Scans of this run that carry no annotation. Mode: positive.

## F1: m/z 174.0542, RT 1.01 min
157.957 = 28
156.963 = 53
138.952 = 100
133.980 = 43
124.977 = 29
120.939 = 31
118.928 = 38
116.933 = 44
106.963 = 40
88.952 = 26

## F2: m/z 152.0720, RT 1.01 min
140.034 = 17
135.943 = 15
135.106 = 49
134.945 = 27
134.096 = 33
116.933 = 68
110.061 = 100
109.052 = 64
104.049 = 26
93.059 = 20

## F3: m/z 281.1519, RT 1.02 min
263.904 = 21
222.962 = 19
201.110 = 20
200.070 = 32
198.911 = 30
182.083 = 31
136.077 = 100
134.060 = 20
119.051 = 31
91.053 = 18

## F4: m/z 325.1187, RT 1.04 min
294.925 = 12
281.124 = 11
239.965 = 11
232.940 = 11
230.941 = 11
218.936 = 13
192.083 = 11
175.058 = 30
174.053 = 100
134.067 = 11

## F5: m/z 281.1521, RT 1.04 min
226.052 = 22
208.029 = 24
190.020 = 26
167.917 = 27
152.074 = 21
136.076 = 100
134.040 = 21
119.053 = 25
118.067 = 24
91.055 = 26

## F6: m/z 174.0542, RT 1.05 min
156.962 = 100
148.946 = 24
142.985 = 43
140.962 = 30
138.950 = 91
133.978 = 49
120.940 = 35
108.041 = 25
106.967 = 26
97.956 = 26

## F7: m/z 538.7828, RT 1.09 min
461.745 = 63
451.508 = 67
436.942 = 64
435.151 = 64
432.217 = 60
424.350 = 65
338.107 = 62
258.101 = 61
155.084 = 100
127.084 = 65

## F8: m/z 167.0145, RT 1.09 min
143.987 = 53
141.032 = 72
135.980 = 100
125.951 = 57
123.022 = 57
120.079 = 69
113.023 = 62
99.972 = 50
99.953 = 54
90.951 = 57

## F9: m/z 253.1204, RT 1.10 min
236.947 = 48
234.941 = 47
230.932 = 37
216.933 = 36
214.943 = 25
208.075 = 26
199.918 = 30
198.926 = 59
195.913 = 25
120.082 = 100

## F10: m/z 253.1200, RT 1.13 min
236.947 = 51
235.947 = 28
234.943 = 46
218.933 = 25
216.931 = 23
200.921 = 44
198.919 = 24
158.968 = 23
129.102 = 26
120.081 = 100

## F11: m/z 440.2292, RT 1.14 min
440.229 = 96
360.885 = 46
346.679 = 51
291.082 = 48
288.926 = 46
271.055 = 45
268.144 = 58
238.096 = 46
173.093 = 100
155.083 = 72

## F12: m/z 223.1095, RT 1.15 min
184.939 = 16
161.088 = 16
152.954 = 28
140.130 = 16
134.940 = 26
130.063 = 15
120.081 = 100
116.933 = 33
103.054 = 38
101.954 = 21

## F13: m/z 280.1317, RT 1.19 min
263.901 = 81
182.062 = 60
179.103 = 55
172.078 = 61
136.077 = 98
135.940 = 57
131.047 = 84
120.083 = 100
119.048 = 72
110.072 = 55

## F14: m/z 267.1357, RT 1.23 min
236.953 = 74
218.943 = 49
210.910 = 53
200.925 = 60
197.066 = 57
180.882 = 53
176.024 = 49
129.104 = 66
122.090 = 51
120.081 = 100

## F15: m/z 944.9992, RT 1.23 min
945.013 = 100
858.515 = 30
848.979 = 36
829.463 = 54
799.582 = 31
751.290 = 35
748.265 = 31
676.368 = 32
672.265 = 54
602.735 = 50

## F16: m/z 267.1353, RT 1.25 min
239.945 = 59
238.889 = 97
221.929 = 100
219.929 = 56
172.962 = 60
162.934 = 56
158.016 = 65
129.102 = 77
120.081 = 99
103.054 = 51

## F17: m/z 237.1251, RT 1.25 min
234.947 = 61
218.944 = 70
200.930 = 73
185.954 = 58
183.917 = 50
171.002 = 44
168.925 = 79
164.925 = 45
120.082 = 100
101.950 = 70

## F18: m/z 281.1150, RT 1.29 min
276.926 = 14
200.074 = 14
172.076 = 22
140.118 = 13
136.075 = 29
121.082 = 12
120.081 = 100
119.049 = 36
116.071 = 27
103.052 = 13

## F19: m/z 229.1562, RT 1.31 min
212.916 = 61
201.966 = 69
201.940 = 58
194.907 = 58
191.941 = 70
176.929 = 63
169.913 = 88
140.961 = 100
122.954 = 62
120.953 = 58

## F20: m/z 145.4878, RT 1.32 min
142.983 = 55
134.979 = 90
134.943 = 29
133.980 = 100
131.962 = 28
124.973 = 91
116.931 = 75
115.970 = 77
97.956 = 71
94.933 = 27

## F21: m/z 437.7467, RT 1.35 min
398.192 = 46
381.220 = 45
380.238 = 40
379.951 = 40
351.181 = 34
332.701 = 38
303.881 = 33
260.919 = 34
195.079 = 33
155.082 = 100

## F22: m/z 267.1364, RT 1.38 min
213.918 = 33
200.943 = 19
180.900 = 19
171.054 = 31
152.953 = 26
136.933 = 22
130.086 = 26
129.109 = 25
128.049 = 24
120.082 = 100

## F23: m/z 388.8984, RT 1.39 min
329.883 = 90
315.356 = 45
312.919 = 86
312.887 = 48
300.904 = 77
294.909 = 54
276.890 = 100
203.908 = 58
149.025 = 53
122.073 = 46

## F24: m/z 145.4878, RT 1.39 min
142.986 = 51
138.958 = 44
133.980 = 100
131.962 = 43
124.015 = 65
116.937 = 37
106.965 = 58
106.005 = 53
104.013 = 47
88.952 = 97

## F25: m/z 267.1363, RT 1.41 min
248.949 = 13
230.946 = 12
194.940 = 13
152.047 = 12
139.089 = 11
134.943 = 16
123.038 = 11
120.080 = 100
116.934 = 19
103.055 = 12

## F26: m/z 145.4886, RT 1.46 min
143.073 = 27
142.985 = 34
134.944 = 20
133.979 = 100
124.957 = 21
124.016 = 27
122.020 = 31
106.965 = 30
104.011 = 32
88.952 = 38

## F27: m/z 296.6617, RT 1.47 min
253.117 = 52
236.147 = 38
231.113 = 49
230.930 = 59
204.933 = 51
203.990 = 42
186.927 = 65
166.088 = 79
147.110 = 61
120.082 = 100

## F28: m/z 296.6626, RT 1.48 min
278.912 = 57
238.917 = 37
231.117 = 89
216.894 = 55
173.133 = 37
167.092 = 47
166.089 = 100
147.113 = 55
130.090 = 51
120.082 = 94

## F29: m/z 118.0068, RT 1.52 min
115.981 = 100

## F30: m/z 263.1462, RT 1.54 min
248.931 = 59
243.917 = 47
234.955 = 55
232.937 = 51
230.935 = 51
210.905 = 47
200.924 = 100
191.940 = 82
176.114 = 47
134.979 = 46

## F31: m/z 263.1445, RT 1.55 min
236.947 = 100
218.939 = 49
216.939 = 70
172.026 = 40
171.966 = 39
164.963 = 39
133.980 = 38
133.039 = 41
127.084 = 41
110.084 = 43

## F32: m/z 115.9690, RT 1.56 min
110.996 = 92
106.968 = 100

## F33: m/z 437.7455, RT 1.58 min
383.173 = 39
381.469 = 48
350.361 = 46
328.893 = 46
327.891 = 38
324.871 = 62
320.651 = 40
297.902 = 43
295.195 = 38
127.087 = 100

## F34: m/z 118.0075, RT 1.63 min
114.980 = 100

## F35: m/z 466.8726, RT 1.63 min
442.669 = 36
421.240 = 33
407.684 = 34
388.895 = 100
370.883 = 70
370.192 = 38
360.375 = 33
352.878 = 53
330.125 = 31
314.890 = 32

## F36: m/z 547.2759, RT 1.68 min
466.286 = 30
452.174 = 31
439.884 = 31
341.254 = 32
329.152 = 41
319.694 = 32
258.106 = 43
173.130 = 100
140.003 = 30
101.069 = 53

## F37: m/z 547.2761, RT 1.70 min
510.279 = 36
484.813 = 34
440.753 = 34
378.803 = 34
329.150 = 48
300.104 = 43
201.125 = 62
183.115 = 38
173.130 = 100
110.074 = 34

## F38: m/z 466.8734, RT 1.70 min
464.268 = 66
398.228 = 39
388.897 = 100
375.036 = 40
372.886 = 39
370.883 = 99
370.161 = 41
352.874 = 52
348.880 = 40
290.060 = 42

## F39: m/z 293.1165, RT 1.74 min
270.926 = 51
269.943 = 46
242.906 = 60
228.079 = 43
203.916 = 44
188.020 = 42
166.084 = 100
143.119 = 55
134.941 = 59
120.081 = 93

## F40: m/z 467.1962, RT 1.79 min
407.852 = 55
388.897 = 55
387.855 = 33
380.339 = 37
370.880 = 100
368.406 = 34
354.877 = 35
352.871 = 51
241.109 = 35
174.026 = 34

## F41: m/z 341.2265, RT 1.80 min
319.721 = 20
315.210 = 17
300.904 = 20
290.902 = 16
284.881 = 17
284.687 = 20
280.164 = 29
276.167 = 19
185.127 = 17
110.071 = 100

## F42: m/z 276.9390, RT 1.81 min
254.943 = 41
230.936 = 42
221.938 = 50
194.909 = 52
186.930 = 39
185.024 = 40
178.066 = 42
152.961 = 68
144.078 = 37
134.943 = 100

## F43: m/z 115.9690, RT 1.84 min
108.961 = 23
106.964 = 100
97.989 = 95

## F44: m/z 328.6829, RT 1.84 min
270.923 = 88
266.125 = 89
259.991 = 59
252.918 = 96
249.109 = 76
158.928 = 61
132.998 = 64
129.102 = 100
111.097 = 70
110.074 = 61

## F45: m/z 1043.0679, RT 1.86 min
1005.937 = 17
945.083 = 14
944.998 = 29
944.014 = 100
916.842 = 10
897.404 = 17
867.267 = 18
844.751 = 18
777.313 = 10
122.058 = 14

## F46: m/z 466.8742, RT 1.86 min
421.150 = 53
388.897 = 59
379.652 = 55
370.890 = 72
366.212 = 49
352.878 = 100
334.867 = 80
334.068 = 53
281.108 = 51
159.079 = 55

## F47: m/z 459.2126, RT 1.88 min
424.924 = 44
403.175 = 60
392.671 = 43
350.816 = 43
339.077 = 46
313.118 = 100
247.131 = 42
231.106 = 51
172.112 = 77
127.090 = 80

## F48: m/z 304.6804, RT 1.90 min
269.928 = 100
263.906 = 56
262.929 = 39
260.910 = 42
245.896 = 39
228.933 = 40
219.057 = 42
215.078 = 48
134.093 = 47
129.103 = 42

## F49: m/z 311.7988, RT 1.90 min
299.908 = 29
296.925 = 51
294.919 = 100
278.905 = 33
276.910 = 48
255.091 = 26
241.936 = 26
127.089 = 33
120.078 = 29
110.071 = 26

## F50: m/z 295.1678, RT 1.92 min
285.086 = 58
269.920 = 100
268.897 = 57
251.920 = 93
224.901 = 55
198.121 = 62
195.925 = 60
136.945 = 53
131.120 = 57
101.072 = 55

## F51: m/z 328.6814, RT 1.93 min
294.917 = 57
289.112 = 47
263.908 = 50
253.197 = 44
252.919 = 59
249.100 = 59
223.941 = 67
212.937 = 43
199.100 = 49
110.073 = 100

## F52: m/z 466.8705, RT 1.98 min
428.836 = 44
409.349 = 39
390.894 = 39
388.897 = 88
370.886 = 100
352.878 = 66
349.408 = 39
341.717 = 37
329.890 = 37
311.186 = 38

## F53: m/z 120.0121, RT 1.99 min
117.933 = 34
116.930 = 100
102.045 = 40

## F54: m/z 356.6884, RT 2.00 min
350.138 = 54
312.879 = 50
299.918 = 43
296.931 = 41
294.915 = 65
272.895 = 42
230.938 = 50
212.923 = 100
181.058 = 43
110.074 = 53

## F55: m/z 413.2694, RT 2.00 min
372.881 = 48
370.886 = 67
368.879 = 52
350.876 = 62
342.240 = 42
316.851 = 100
314.862 = 65
292.727 = 43
276.886 = 47
109.105 = 64

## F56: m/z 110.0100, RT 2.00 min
101.954 = 100

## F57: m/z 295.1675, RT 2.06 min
278.899 = 73
269.921 = 100
233.904 = 47
224.894 = 57
206.897 = 47
197.950 = 60
170.962 = 49
165.068 = 48
116.931 = 51
95.071 = 45

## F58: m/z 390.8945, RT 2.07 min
354.877 = 57
348.394 = 46
316.862 = 54
308.223 = 49
292.907 = 52
280.924 = 57
249.934 = 49
167.081 = 62
149.022 = 100
132.104 = 54

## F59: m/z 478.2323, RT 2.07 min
408.822 = 27
397.850 = 30
368.031 = 30
357.802 = 29
334.162 = 27
243.084 = 27
208.107 = 28
203.102 = 28
132.100 = 27
120.082 = 100

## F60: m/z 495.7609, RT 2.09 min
429.804 = 73
426.834 = 78
418.727 = 73
414.852 = 74
409.337 = 72
402.834 = 84
391.398 = 74
376.417 = 85
321.668 = 72
155.080 = 100

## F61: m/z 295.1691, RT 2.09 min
269.922 = 64
260.915 = 63
251.935 = 54
251.907 = 100
250.929 = 61
215.893 = 51
206.102 = 68
158.930 = 86
134.944 = 65
112.077 = 54

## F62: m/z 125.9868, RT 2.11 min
120.941 = 100
117.933 = 39
116.930 = 42
104.950 = 22
99.929 = 47
97.959 = 65
88.953 = 77

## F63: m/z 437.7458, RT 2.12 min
380.233 = 27
378.885 = 27
350.682 = 28
346.376 = 26
318.719 = 26
315.074 = 27
244.134 = 39
155.082 = 84
127.088 = 100
126.056 = 35

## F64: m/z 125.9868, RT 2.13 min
120.945 = 100
116.930 = 71
103.925 = 74

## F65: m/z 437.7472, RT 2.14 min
435.350 = 20
392.375 = 20
338.914 = 22
283.180 = 28
280.954 = 26
244.130 = 31
215.138 = 31
155.084 = 100
129.102 = 31
127.089 = 32

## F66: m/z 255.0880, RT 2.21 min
239.937 = 66
236.948 = 76
234.949 = 90
218.938 = 100
216.941 = 96
213.106 = 41
201.942 = 50
200.925 = 90
196.916 = 50
117.997 = 52

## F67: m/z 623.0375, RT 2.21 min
623.040 = 100
558.829 = 29
556.723 = 31
528.278 = 35
526.939 = 28
503.763 = 31
500.819 = 28
479.181 = 31
473.798 = 28
182.083 = 27

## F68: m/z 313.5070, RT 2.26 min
294.917 = 100
293.116 = 57
291.906 = 85
270.931 = 83
250.941 = 86
238.917 = 58
232.928 = 71
221.923 = 74
215.142 = 90
136.040 = 58

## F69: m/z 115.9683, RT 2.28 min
110.977 = 100
107.960 = 61
107.052 = 68

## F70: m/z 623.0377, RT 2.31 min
623.037 = 100
540.007 = 95
532.789 = 52
504.433 = 61
489.971 = 61
477.997 = 79
456.982 = 51
446.878 = 58
414.876 = 58
276.125 = 50

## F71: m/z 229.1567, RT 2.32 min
212.920 = 71
195.913 = 100
194.917 = 63
182.945 = 60
176.983 = 57
164.929 = 54
140.959 = 89
140.888 = 57
139.018 = 58
116.071 = 60

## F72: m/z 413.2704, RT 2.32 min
372.907 = 32
370.886 = 100
368.889 = 49
366.887 = 39
352.877 = 35
334.862 = 44
311.337 = 33
299.904 = 34
186.951 = 36
184.116 = 31

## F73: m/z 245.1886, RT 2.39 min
239.935 = 100
231.957 = 55
230.926 = 89
177.949 = 56
177.909 = 58
170.056 = 51
162.936 = 52
144.081 = 82
116.927 = 52
97.992 = 54

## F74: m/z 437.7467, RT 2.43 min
380.231 = 29
361.210 = 17
360.710 = 16
312.179 = 24
283.177 = 16
252.141 = 22
167.119 = 15
155.083 = 100
129.103 = 14
127.088 = 69

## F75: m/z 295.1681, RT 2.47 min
269.922 = 100
260.908 = 85
230.932 = 89
206.886 = 55
185.054 = 54
165.055 = 54
152.947 = 53
136.079 = 82
123.049 = 53
120.080 = 59

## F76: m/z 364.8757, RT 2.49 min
349.189 = 64
329.890 = 62
323.874 = 90
307.130 = 61
305.867 = 100
300.925 = 64
297.699 = 64
228.921 = 60
227.105 = 90
199.110 = 74

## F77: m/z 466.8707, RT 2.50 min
449.731 = 50
436.818 = 45
403.687 = 45
394.879 = 47
388.891 = 100
370.888 = 80
352.877 = 73
348.769 = 45
300.907 = 50
215.107 = 45

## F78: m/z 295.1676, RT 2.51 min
278.901 = 84
269.927 = 58
252.919 = 69
201.070 = 52
177.061 = 52
176.032 = 52
170.929 = 73
164.994 = 67
152.958 = 53
136.076 = 100

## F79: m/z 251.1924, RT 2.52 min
235.947 = 84
234.941 = 80
216.937 = 80
197.167 = 57
194.905 = 68
192.917 = 88
185.905 = 48
158.927 = 66
129.102 = 100
116.930 = 51

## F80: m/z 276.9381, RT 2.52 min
245.146 = 61
236.948 = 77
236.903 = 61
230.928 = 84
212.925 = 87
194.912 = 96
160.052 = 61
152.954 = 75
116.930 = 78
110.072 = 100

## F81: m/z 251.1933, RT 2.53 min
248.950 = 20
243.167 = 20
234.944 = 71
230.933 = 26
212.085 = 23
182.939 = 21
180.946 = 30
163.960 = 26
162.939 = 23
129.103 = 100

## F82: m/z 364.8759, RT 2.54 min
310.922 = 31
305.865 = 31
270.918 = 36
256.147 = 32
244.163 = 87
227.105 = 65
226.158 = 40
200.144 = 40
199.112 = 64
129.105 = 100

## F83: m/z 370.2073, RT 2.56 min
354.885 = 46
353.157 = 33
305.970 = 33
290.914 = 33
278.146 = 33
244.167 = 43
230.927 = 43
219.039 = 33
129.104 = 100
102.057 = 42

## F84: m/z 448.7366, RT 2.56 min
448.741 = 42
406.114 = 28
374.116 = 27
343.338 = 26
323.702 = 28
245.078 = 33
156.088 = 33
155.083 = 100
127.088 = 36
115.084 = 38

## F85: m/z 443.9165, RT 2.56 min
420.350 = 41
407.832 = 43
346.691 = 42
290.861 = 50
262.142 = 37
245.085 = 54
203.107 = 52
159.079 = 54
141.072 = 40
133.061 = 100

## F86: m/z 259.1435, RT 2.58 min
236.950 = 40
234.948 = 25
200.927 = 26
170.062 = 77
159.096 = 59
157.097 = 38
133.980 = 58
132.082 = 100
130.067 = 25
129.101 = 25

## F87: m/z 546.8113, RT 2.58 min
546.811 = 94
489.205 = 44
437.313 = 49
433.766 = 100
391.843 = 53
379.342 = 44
277.098 = 47
244.170 = 60
244.133 = 53
127.088 = 65

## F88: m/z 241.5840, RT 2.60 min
223.074 = 59
208.934 = 55
200.084 = 100
199.083 = 56
171.004 = 82
168.076 = 56
157.065 = 68
154.984 = 57
148.001 = 68
115.961 = 77

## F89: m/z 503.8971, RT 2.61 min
503.903 = 98
502.382 = 100
502.270 = 66
501.375 = 72
488.232 = 80
485.716 = 73
380.230 = 92
368.914 = 73
341.187 = 77
243.137 = 85

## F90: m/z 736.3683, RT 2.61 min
693.441 = 87
673.468 = 96
583.326 = 86
568.824 = 100
559.832 = 86
554.804 = 94
551.762 = 90
550.556 = 92
423.735 = 86
423.142 = 96

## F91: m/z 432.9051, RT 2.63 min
371.157 = 32
339.147 = 30
321.184 = 27
265.125 = 28
261.152 = 30
233.151 = 52
229.161 = 35
215.142 = 38
147.113 = 39
129.103 = 100

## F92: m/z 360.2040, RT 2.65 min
320.903 = 29
291.897 = 28
254.163 = 30
244.169 = 100
226.155 = 32
213.088 = 57
185.092 = 55
183.113 = 27
129.103 = 98
101.071 = 35

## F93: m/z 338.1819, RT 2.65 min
283.178 = 68
276.891 = 49
258.148 = 47
253.116 = 52
244.129 = 47
235.079 = 52
136.078 = 44
129.103 = 100
127.089 = 71
110.072 = 85

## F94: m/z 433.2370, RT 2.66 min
419.217 = 48
274.159 = 100
265.122 = 90
233.152 = 46
229.155 = 67
229.120 = 53
201.128 = 55
201.090 = 64
171.112 = 45
129.100 = 74

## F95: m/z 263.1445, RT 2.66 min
235.960 = 46
218.937 = 100
217.061 = 50
214.054 = 47
178.139 = 48
164.963 = 47
152.956 = 48
145.083 = 50
124.977 = 47
110.072 = 70

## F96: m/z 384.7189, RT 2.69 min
358.209 = 49
341.181 = 34
325.189 = 77
244.168 = 98
226.156 = 32
173.093 = 100
155.081 = 64
147.114 = 31
129.103 = 39
102.056 = 42

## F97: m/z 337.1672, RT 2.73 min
294.902 = 63
282.150 = 45
261.157 = 41
252.107 = 49
251.110 = 55
249.173 = 65
187.145 = 44
136.079 = 61
129.103 = 44
127.087 = 100

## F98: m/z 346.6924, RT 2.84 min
320.177 = 47
304.156 = 33
303.149 = 79
201.124 = 90
188.112 = 32
187.109 = 61
136.076 = 38
129.103 = 100
118.087 = 42
110.074 = 58

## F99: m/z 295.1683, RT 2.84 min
278.913 = 13
167.099 = 19
137.079 = 16
136.075 = 100
130.083 = 13
129.103 = 28
120.081 = 18
119.050 = 39
110.072 = 46
103.055 = 14

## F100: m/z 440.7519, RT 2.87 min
427.225 = 44
404.735 = 62
324.681 = 70
233.151 = 72
217.082 = 60
215.140 = 80
213.089 = 100
141.102 = 62
129.103 = 78
110.071 = 65

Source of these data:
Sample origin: Homo sapiens
Mass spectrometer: maXis
Preparation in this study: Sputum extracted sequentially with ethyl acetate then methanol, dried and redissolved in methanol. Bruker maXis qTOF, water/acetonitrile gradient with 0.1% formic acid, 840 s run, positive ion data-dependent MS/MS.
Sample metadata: method: Bruker maXis qTOF, positive mode, LC-MS/MS; material: sputum; clinical group: cystic fibrosis; extract: ethyl acetate then methanol
Title: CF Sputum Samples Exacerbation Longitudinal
